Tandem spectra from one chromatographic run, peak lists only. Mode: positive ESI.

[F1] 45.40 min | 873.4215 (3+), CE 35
strong (>30%): 1102.5233
medium (5-30%): 415.3448 861.5683 1093.5583 1207.6149 1908.4545 1952.5358 1970.6908 1973.9515 1978.9042 1980.1522 1990.0743 1991.6179
weak (<5%): 983.2397 1887.9436 1929.5045 1946.5770 1963.8478

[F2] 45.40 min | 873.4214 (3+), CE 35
strong (>30%): 1102.7649
medium (5-30%): 415.2062 1093.7542 1972.8464
weak (<5%): 807.9504 861.8074 1207.6440 1910.3651 1928.1526 1943.9607 1960.9901 1966.6150 1971.6974 1975.0306 1992.7416

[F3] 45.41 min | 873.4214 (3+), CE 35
strong (>30%): 829.7791 906.2416 1864.7668 1894.9905 1939.8069 1942.9186 1954.4310 1970.5305 1974.9396 1979.8547 1999.0959
medium (5-30%): 850.3282 917.3054 967.0039 982.8828 991.1411 1915.0364 1929.8519

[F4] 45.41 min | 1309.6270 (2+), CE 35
strong (>30%): 1689.7568 1900.9003 1901.9515 1966.5411
medium (5-30%): 415.2978 718.4068 1084.7781 1093.7670 1102.7882 1139.5439 1199.0000 1207.8604 1275.5455 1479.7760 1486.6233 1690.7765 1696.8519 1976.7931

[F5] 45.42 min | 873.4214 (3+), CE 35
strong (>30%): 1102.7931
medium (5-30%): 415.3457 1093.8499 1924.7880 1994.6134
weak (<5%): 1974.5707 1978.7506 1985.1707

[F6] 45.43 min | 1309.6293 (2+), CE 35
strong (>30%): 1103.1285 1199.1042 1208.2318 1479.6641 1901.0968 1901.9569 1966.7512 1998.0343
medium (5-30%): 718.4196 1093.8925 1292.1820 1480.5439 1689.7407 1690.7953 1875.9880 1882.2743 1902.9182 1996.3909

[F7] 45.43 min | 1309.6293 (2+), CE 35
strong (>30%): 1901.0104 1937.6664 1949.8884 1958.8148 1964.7960 1970.7200 1975.2102 1992.9457
medium (5-30%): 1102.6724 1207.6658 1479.5148 1689.6823 1862.9584 1893.1830 1957.6342 1969.7756 1981.1058 1987.5948

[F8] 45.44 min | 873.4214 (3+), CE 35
strong (>30%): 1102.8234
medium (5-30%): 415.2705 1093.8914 1103.7095 1928.4894
weak (<5%): 861.7773 1208.2454 1952.3375 1954.1210 1963.3295 1993.6642 1999.5668

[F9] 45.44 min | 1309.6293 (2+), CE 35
strong (>30%): 1199.4275 1208.6182 1480.6670 1900.8861 1901.9124 1902.9143 1949.7118 1989.6071
medium (5-30%): 1094.7787 1103.5967 1275.5675 1292.5923 1690.7778 1691.6915 1872.3163 1881.9259 1988.8411 1991.2369

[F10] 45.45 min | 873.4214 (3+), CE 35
strong (>30%): 1950.3279 1982.4948
medium (5-30%): 803.7979 830.7542 862.1677 1094.2390 1102.8424 1103.4879 1199.4407 1878.3287 1895.0751 1924.1815 1969.1891 1971.3069 1972.0565 1995.0575 1997.0270 1998.3409

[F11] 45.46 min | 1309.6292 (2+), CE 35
strong (>30%): 1103.0135 1208.1001 1900.9037 1901.9454 1961.2467 1975.8450
medium (5-30%): 718.4221 1093.9355 1199.2654 1292.3927 1479.7047 1480.6469 1689.6322 1690.7684 1903.0319 1946.4889 1986.3177 1989.0774

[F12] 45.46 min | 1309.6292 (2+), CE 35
strong (>30%): 1840.8630 1887.1198 1900.9281 1933.3357 1934.4968 1947.1920 1956.0852 1961.7654 1963.9094 1972.6433 1997.3611
medium (5-30%): 1479.7423 1781.9152 1868.0018 1931.8542 1985.3665 1987.1633 1998.9880

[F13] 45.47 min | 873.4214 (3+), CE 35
strong (>30%): 1102.7839
medium (5-30%): 415.2968 1093.5559 1975.3845 1990.0355
weak (<5%): 846.3329 861.6516 1103.6060 1207.9944 1869.3923 1899.7450 1919.4031 1936.0167 1946.7445 1953.9387 1959.7135 1961.7888 1965.4728

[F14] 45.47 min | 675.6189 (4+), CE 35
strong (>30%): 643.0782 857.1757 925.6298 926.2969
medium (5-30%): 401.4160 514.4874 606.3073 643.9350 729.7514 767.4063 804.8864 850.4745 908.8317 965.2934 1965.6526 1980.5115 1987.2001 1990.0143

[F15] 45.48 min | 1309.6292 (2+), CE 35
strong (>30%): 1901.8900 1903.0753 1995.4729
medium (5-30%): 718.4404 1093.8887 1094.5845 1102.9602 1199.4258 1207.7203 1208.3945 1292.5400 1479.6144 1480.6627 1690.9390 1900.9720 1951.0852 1975.5070 1998.3434

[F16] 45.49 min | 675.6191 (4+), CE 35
strong (>30%): 642.7459 643.4037 857.1896 908.7426 925.8005 1990.2037
medium (5-30%): 401.2764 426.0259 606.2567 729.6373 767.4314 771.6108 805.1303 965.3430 975.2576 1905.9445 1928.0652 1986.8368

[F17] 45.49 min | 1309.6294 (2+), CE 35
strong (>30%): 1093.9584 1102.9033 1208.0260 1900.8694 1901.9084 1902.9602
medium (5-30%): 718.3270 1008.2142 1085.3220 1139.6334 1190.1333 1199.1007 1479.6647 1480.6145 1689.8646 1690.7180 1936.2277 1966.3170

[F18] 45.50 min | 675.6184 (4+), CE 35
strong (>30%): 643.3240 857.2833 925.8907
medium (5-30%): 401.4962 425.7890 606.3526 642.5258 729.5983 767.4863 771.6713 805.1398 850.4349 908.8047 926.8003 965.3199 966.2881 1928.4353 1998.8668

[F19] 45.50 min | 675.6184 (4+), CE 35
strong (>30%): 643.2807 767.2765 857.1850 925.8098 1984.4050
medium (5-30%): 425.7568 617.7391 642.6605 729.7188 771.5975 850.5518 908.6130 909.3392 965.0994 1029.9303 1093.7064 1969.1674 1975.2865

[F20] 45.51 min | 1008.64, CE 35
strong (>30%): 332.1886 542.3024 691.7115 790.6604 865.3699 973.0743 985.8488 990.5200 991.6364
medium (5-30%): 415.4783 446.2904 522.5355 871.8058 893.9806 897.5128 923.4314 984.4552 988.4771

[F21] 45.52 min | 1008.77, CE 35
strong (>30%): 410.1866 415.3085 636.4956 735.4605 752.2868 754.3569 797.4913 802.5740 809.4740 893.9515 896.8287 905.9232 906.6226 913.2637 917.4263 951.4268 988.9653 990.4546

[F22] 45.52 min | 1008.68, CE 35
strong (>30%): 578.2634 897.6986 977.7213 978.9470 990.5259 992.1724
medium (5-30%): 345.9431 661.2448 679.6257 680.2878 685.1423 761.4188 797.5978 889.5754 918.1002 944.5099 959.2848 996.0193

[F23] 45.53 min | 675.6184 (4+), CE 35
strong (>30%): 643.3048 857.2842 908.7844 925.8281
medium (5-30%): 401.3860 514.5052 617.7367 642.5736 729.5941 767.3247 771.6258 805.2242 850.4612 926.7237 965.3438 1906.5995 1969.1617 1996.3894

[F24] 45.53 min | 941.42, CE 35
strong (>30%): 568.6392 678.5112 700.9899 708.2009 801.1515 862.8492 897.9990 912.8683 923.0291 925.2327
medium (5-30%): 516.6133 555.1959 789.0134 828.7581 858.5566 892.1596 902.5172 906.0421

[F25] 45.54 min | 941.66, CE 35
strong (>30%): 538.0869 561.9226 597.7895 618.1268 829.6979 832.2612 852.3174 889.0860 912.4802 917.2508 920.7130 924.8466 927.2368
medium (5-30%): 628.0742 643.6785 763.8154 806.4920 923.9349

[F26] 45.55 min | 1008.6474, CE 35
strong (>30%): 506.5724 637.5676 782.9474 792.6226 900.8168 923.5909 967.0918 973.3495 982.1606 990.4408 991.5112 992.1262
medium (5-30%): 498.3024 575.6897 638.5009 662.5334 888.2722 897.6133

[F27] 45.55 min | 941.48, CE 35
strong (>30%): 704.8288 714.8321 752.3625 753.5463 858.4741 864.7656 921.4774
medium (5-30%): 286.3227 397.4568 467.2132 647.4066 680.4785 700.5267 701.3825 722.4849 767.8353 805.3664 870.2106

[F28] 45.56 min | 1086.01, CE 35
strong (>30%): 798.6285 875.2893 918.7617 933.0754 954.7725 965.1812 979.7338 1009.2815 1028.2527 1044.7395 1050.7097 1064.1836 1065.9165 1068.7098 1071.9579
medium (5-30%): 880.3638 892.6873 1015.7834

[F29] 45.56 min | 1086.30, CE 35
strong (>30%): 539.4370 603.5193 644.4038 956.8030 971.9412 975.5007 983.4701 1000.7205 1002.7305 1014.3695 1019.8439 1020.5392 1035.4911 1039.5991 1040.7336 1050.1876 1054.2041 1058.3057

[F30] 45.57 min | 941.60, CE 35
strong (>30%): 547.1294 684.5743 829.5650 831.1741 849.9997 853.6366 871.5233 885.6586 914.6102 919.5285 923.3755 924.5840
medium (5-30%): 516.4629 597.4081 792.6370 860.2134 874.3638 881.7060

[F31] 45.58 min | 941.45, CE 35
strong (>30%): 778.4483 860.0328 909.6934 924.3712
medium (5-30%): 350.1721 469.1827 512.3824 560.6868 694.5768 724.9422 734.9788 752.4520 753.4659 757.6821 825.6860 880.6534 894.3735 913.2657

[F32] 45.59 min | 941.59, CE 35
strong (>30%): 736.4266 771.1874 825.8032 850.0864 927.8690
medium (5-30%): 503.4142 518.5736 521.3585 602.8231 657.4152 678.4135 738.1145 803.3120 832.4237 858.5559 902.7808 916.6144 924.7072

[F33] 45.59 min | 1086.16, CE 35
strong (>30%): 480.5673 683.8062 684.7878 718.7254 798.4023 887.5273 895.4514 914.2028 1004.2156 1040.7866
medium (5-30%): 421.3147 650.6933 700.3060 751.8278 804.7115 1068.0220

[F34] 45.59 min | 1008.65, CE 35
strong (>30%): 494.5652 535.5474 789.5941 840.0822 846.3502 888.5564 892.2487 911.7479 938.8044 952.5205 972.2563 990.8809 998.8152
medium (5-30%): 432.1822 545.8423 924.8334 937.6005 945.0470

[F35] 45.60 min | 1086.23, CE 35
strong (>30%): 928.4543 944.2318 1011.8232 1028.8854 1054.1140 1060.9579 1067.6895 1068.8335 1070.7891
medium (5-30%): 395.3249 453.3330 638.4396 837.5903 905.6443 908.9822 964.3522 974.1428 980.9067

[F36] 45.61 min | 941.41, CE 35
strong (>30%): 512.2557 567.5596 597.3959 645.3564 726.1011 741.7809 751.4520 793.4026 826.4224 858.4757 862.8369 884.3914 903.9625 912.6732 932.1035
medium (5-30%): 550.2355 784.3801 920.2790

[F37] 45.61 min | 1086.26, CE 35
strong (>30%): 963.6692 1002.7344 1030.5728 1047.7158 1051.7050 1064.6892 1069.7170 1074.8250
medium (5-30%): 551.6342 622.4645 930.9109 975.3156 989.7190 1032.0640 1036.0886 1057.5774 1067.7651 1071.9248

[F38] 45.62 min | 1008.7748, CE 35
strong (>30%): 973.7228 990.3523 991.3342
medium (5-30%): 406.2529 422.3925 625.5109 764.2414 808.8134 835.6917 844.4679 854.2751 868.4742 910.0808 947.7177 954.4631 964.1731 980.3110 993.7729

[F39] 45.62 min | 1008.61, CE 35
strong (>30%): 415.3244 745.7484 775.9655 970.1249 983.6813 990.4601 991.4087
medium (5-30%): 679.7400 735.6530 798.3096 844.6091 888.6141 904.2185 905.4514 924.3901 972.7389 980.6858 982.6469

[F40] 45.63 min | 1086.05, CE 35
strong (>30%): 558.2793 662.2589 836.5718 852.0398 889.4272 902.9326 936.5104 981.1700 1003.2445 1025.0212 1027.8684 1042.2592 1055.3057 1057.6514 1067.7842 1068.8423
medium (5-30%): 956.6990 1040.8457

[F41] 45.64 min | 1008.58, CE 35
strong (>30%): 756.7618 866.3850 909.3362 947.7771 989.9904 990.9257 991.7024
medium (5-30%): 663.2375 683.5797 801.6580 808.3265 815.5743 821.2539 846.3920 851.2957 889.1213 933.4097 960.5725

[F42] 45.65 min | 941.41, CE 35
strong (>30%): 406.0900 662.9194 698.3010 751.3235 819.5406 853.4714 860.3078 880.2598 924.5292
medium (5-30%): 265.3195 623.0771 663.9873 675.7576 756.5199 813.0747 815.3473 826.6840 898.9019

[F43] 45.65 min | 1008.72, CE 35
strong (>30%): 753.6270 792.5243 820.7031 903.3976 990.5314 991.5399
medium (5-30%): 372.9000 394.9707 500.2201 547.5322 557.2627 594.5933 742.3600 797.5258 814.5863 910.2073 951.9089 985.4783

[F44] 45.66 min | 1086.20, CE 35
strong (>30%): 932.8434 966.5695 1031.3461 1067.5151 1068.8789 1071.8574 1074.7733
medium (5-30%): 686.5335 902.4459 919.4390 923.3143 938.0256 944.8195 956.1876 1043.6613 1054.0763 1054.8114 1069.8145

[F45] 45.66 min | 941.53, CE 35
strong (>30%): 553.3375 614.6161 783.5198 815.9893 831.8348 836.6216 848.1661 889.8165 906.8414 922.5505 924.1450
medium (5-30%): 415.3656 422.4738 716.6783 914.2261 917.6356 920.6169 924.7698

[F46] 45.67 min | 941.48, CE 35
strong (>30%): 641.1402 643.3480 657.0689 720.3525 785.5244 787.2311 793.3231 794.9977 830.5513 854.9502 856.5040 864.1820 903.1618 909.9140 923.6362 927.9031
medium (5-30%): 817.6268 860.4178

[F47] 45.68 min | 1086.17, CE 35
strong (>30%): 827.7372 923.5093 937.6858 997.2131 1020.8154 1030.5605 1037.2733 1043.6677 1050.2732 1056.8286 1065.7710 1069.4895 1072.5778
medium (5-30%): 701.4735 751.0172 904.6913 1021.8048 1031.8217

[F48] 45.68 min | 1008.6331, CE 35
strong (>30%): 767.8306 887.8583 990.6077 991.7003
medium (5-30%): 535.3027 675.5596 718.0660 736.6017 796.5895 806.4723 807.3372 812.5243 915.5555 945.1993 948.3778 970.8378 984.9734 986.1558

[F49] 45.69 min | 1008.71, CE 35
strong (>30%): 415.1795 507.3429 682.9419 723.2190 745.7890 897.8131 959.9023 963.8458 980.5099 990.0100 990.7516 991.3647
medium (5-30%): 462.2522 572.5364 871.7267 934.7074 936.1803 983.6201

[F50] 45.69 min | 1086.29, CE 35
strong (>30%): 542.4963 708.4180 766.6419 848.6011 909.0887 916.3864 920.0891 952.0554 979.1150 987.2043 1023.4574 1031.5569 1033.2699 1033.8887 1037.8027 1067.5525 1068.5098 1071.3971

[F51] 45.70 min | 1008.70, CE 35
strong (>30%): 545.1058 566.3889 575.5204 599.2280 616.5416 705.3318 720.2422 779.4657 797.4924 806.2924 858.5045 859.4277 908.5424 912.8351 936.1760 942.4701 973.2595 991.5803

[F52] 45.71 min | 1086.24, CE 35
strong (>30%): 759.4686 918.9075 957.2585 1004.2964 1018.4260 1068.4053
medium (5-30%): 385.3557 512.5179 516.4174 527.3995 795.5764 857.6466 866.2141 962.9427 968.7576 997.0873 1067.5043 1069.2948

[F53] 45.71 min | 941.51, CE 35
strong (>30%): 345.2893 474.9521 854.2680 894.2734 921.2230 929.5638
medium (5-30%): 566.0530 567.8062 751.3284 798.9704 821.8318 832.6209 885.1448 913.7919 918.9448 922.1803 923.3337 925.7238

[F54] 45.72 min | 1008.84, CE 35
strong (>30%): 416.2639 576.8350 578.4163 789.4371 829.8601 906.5981 915.6647 951.5701 963.5157 988.1301 990.1870 991.2949
medium (5-30%): 415.5115 479.1913 543.3109 791.8071 835.5510 895.1986

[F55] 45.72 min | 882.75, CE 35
strong (>30%): 388.2969 426.4104 499.3408 753.8549 819.1761 826.4005 840.5458 854.4401 866.8306
medium (5-30%): 325.8050 633.3329 698.2934 701.1833 738.6790 770.6119 786.5522 844.8047 853.1429

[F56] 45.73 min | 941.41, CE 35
strong (>30%): 788.1578 897.7178 909.3297
medium (5-30%): 255.3148 395.4252 558.0859 639.4698 700.0992 721.6529 730.5274 752.3710 786.2916 808.5934 810.0797 832.1328 912.6358 913.5392 920.0463

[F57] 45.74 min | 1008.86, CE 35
strong (>30%): 524.6660 683.6751 745.0282 792.1031 822.4199 846.5110 902.6791 906.2031 945.1360 947.6965 951.5581 963.9738 964.6506 965.5267 973.7153 974.5946 990.4807 991.2625

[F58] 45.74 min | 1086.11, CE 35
strong (>30%): 649.7048 759.6735 890.0039 926.6014 932.8854 956.5133 979.8494 1017.6843 1041.5803 1050.1058 1055.0679 1064.2615 1067.4128 1068.2786
medium (5-30%): 687.2260 780.6759 816.5471 869.6179

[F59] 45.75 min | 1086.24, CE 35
strong (>30%): 636.6002 883.1292 908.9695 956.2052 997.0543 1041.8523 1067.6968 1071.3124 1072.3571
medium (5-30%): 429.4841 634.3066 773.5754 778.4246 910.8528 1002.5996 1039.1477 1056.3903 1068.6570

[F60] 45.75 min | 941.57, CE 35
strong (>30%): 874.4019 906.4063 910.7139 918.3571
medium (5-30%): 415.3025 654.9213 719.3623 742.4885 751.3862 763.3925 777.1985 795.5449 832.8787 882.5455 884.4056 922.0681 924.3445 925.2946

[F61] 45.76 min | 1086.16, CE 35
strong (>30%): 995.2112 1006.9087 1047.8242
medium (5-30%): 502.2747 608.4832 630.5731 696.5865 762.8068 822.4417 869.1462 901.5872 940.6432 978.2806 1050.6499 1057.7063 1064.3333 1067.4895 1069.0707

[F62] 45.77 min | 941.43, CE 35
strong (>30%): 666.4166 724.8744 761.9141 764.6060 875.3676 923.4034 928.7102
medium (5-30%): 325.7927 360.3988 427.3788 660.9836 723.6076 754.4128 827.3431 830.2987 857.3096 922.5598 925.3096

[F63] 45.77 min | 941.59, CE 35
strong (>30%): 615.2690 722.2930 726.6683 751.4586 762.4601 827.7570 849.7225 861.5012 888.2770 896.0616 906.7203 921.6978 923.0165 925.8358
medium (5-30%): 858.2286 905.1306 913.7123 919.1806

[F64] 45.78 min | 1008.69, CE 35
strong (>30%): 557.2867 634.1807 663.1611 678.5489 806.5344 840.8159 883.5682 893.8345 974.0481 981.2104 986.3986 991.6262
medium (5-30%): 413.2463 416.2396 796.8998 797.6287 828.0889 990.5905

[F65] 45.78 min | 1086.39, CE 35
strong (>30%): 816.3247 861.4718 885.3494 901.2173 949.6772 1003.7655 1044.1953 1064.8853 1067.6051 1068.6290 1070.5659
medium (5-30%): 450.2912 581.4745 771.3634 1035.1165 1040.3630 1050.5339 1056.2373

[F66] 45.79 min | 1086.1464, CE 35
strong (>30%): 650.5664 958.9969 964.9148 1016.2083 1044.0731 1050.7434 1071.8759
medium (5-30%): 471.2362 584.7130 648.0441 709.5972 854.2445 950.5259 984.4139 997.9556 1047.9907 1063.5543 1068.6138

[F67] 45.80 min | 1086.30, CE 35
strong (>30%): 527.0114 598.5720 665.5577 839.3552 840.8871 845.4221 853.1797 860.4310 966.5109 973.9084 1000.6571 1030.7047 1041.7786 1059.8560 1061.3741 1064.1743 1068.8226 1070.1243

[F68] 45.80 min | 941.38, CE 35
strong (>30%): 926.6406
medium (5-30%): 395.1961 585.3486 588.3939 705.2564 717.7327 732.6109 765.1851 778.4766 802.7410 804.0176 812.2330 823.4393 834.9400 840.6911 856.0585 909.3399 912.7700

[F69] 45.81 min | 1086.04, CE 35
strong (>30%): 367.9663 733.4611 746.7581 805.1311 845.4189 899.8671 902.1277 956.7401 970.6868 1019.6495 1027.9314 1068.4844

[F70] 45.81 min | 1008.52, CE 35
strong (>30%): 710.0153 721.0078 766.1630 792.7499 840.2520 846.7660 886.9498 942.7174 976.0923 990.7278 991.6876
medium (5-30%): 416.9200 541.7023 585.8068 722.2881 810.5103 922.8560 980.5017

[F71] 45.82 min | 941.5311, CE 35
strong (>30%): 909.3952 926.7705
medium (5-30%): 355.3690 491.1597 540.3600 580.5311 751.5329 779.6238 796.1859 842.4819 859.9218 860.5436 897.2493 903.4876 906.7265 912.2940 918.4063 929.8231

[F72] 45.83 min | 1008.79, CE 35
strong (>30%): 892.2502 990.5203
medium (5-30%): 359.4348 524.2079 669.1045 678.3040 755.6216 797.6149 807.6958 814.2723 859.7931 888.1379 893.7256 903.2114 947.4526 973.9260 979.0995 991.7529

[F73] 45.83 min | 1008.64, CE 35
strong (>30%): 416.4158 646.2776 664.3036 693.5651 703.5551 705.3607 717.8341 725.9754 780.2522 798.3566 822.4506 845.7576 881.7670 913.5074 944.0117 956.4728 990.4338 994.6475

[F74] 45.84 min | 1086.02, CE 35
strong (>30%): 1028.8291 1040.1104 1043.0457 1051.6400 1063.2295 1067.5161
medium (5-30%): 660.3005 763.0293 801.8314 895.1683 900.4420 910.5312 968.4838 970.6287 1026.4810 1050.4600 1053.4365 1071.2915

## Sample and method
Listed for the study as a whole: food metagenome, blank sample
MS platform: LTQ-FT (Thermo Fisher Scientific)
Run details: food: Liquid milk; organism: food metagenome
Dataset: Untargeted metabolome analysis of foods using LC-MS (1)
